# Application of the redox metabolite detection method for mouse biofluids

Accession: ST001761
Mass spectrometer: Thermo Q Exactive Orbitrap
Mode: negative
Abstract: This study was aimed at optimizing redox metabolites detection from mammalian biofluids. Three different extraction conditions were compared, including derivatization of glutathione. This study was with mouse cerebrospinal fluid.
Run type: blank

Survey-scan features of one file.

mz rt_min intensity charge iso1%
135.971 4.41 5.8e5 - -
96.977 4.43 1.5e5 - -
169.087 4.43 4.2e4 - -
94.981 4.46 3.7e6 - -
91.022 4.46 1.2e6 - -
143.108 4.46 9.3e5 - -
76.970 4.46 3.7e5 - -
100.986 4.46 2.5e5 - -
101.061 4.46 2.5e5 - -
220.936 4.46 4.1e4 - -
94.977 4.51 3.1e4 - -
135.971 4.56 6.1e5 - -
221.182 4.56 3.0e4 - -
115.076 4.58 4.7e5 - -
129.092 4.58 1.7e5 1 12
116.960 4.58 5.5e4 - -
95.980 4.61 2.1e5 - -
154.947 4.66 4.8e4 - -
337.205 4.66 3.8e4 - -
94.981 4.68 3.9e6 - -
91.022 4.68 1.2e6 - -
74.991 4.68 1.0e5 - -
135.971 4.73 6.4e5 - -
95.980 4.76 2.2e5 - -
94.993 4.76 3.0e4 - -
135.971 4.86 6.2e5 - -
239.140 4.91 3.4e4 - -
94.981 4.93 3.7e6 - -
91.022 4.93 1.2e6 - -
76.970 4.93 3.5e5 - -
143.108 4.96 9.1e5 - -
135.971 4.98 9.0e5 - -
266.151 4.98 5.7e4 - -
334.896 4.98 4.6e4 - -
89.024 5.13 2.3e5 1 5
95.980 5.13 2.0e5 - -
234.158 5.13 2.9e4 - -
143.108 5.19 9.2e5 - -
93.035 5.19 2.0e5 - -
87.045 5.19 2.0e5 - -
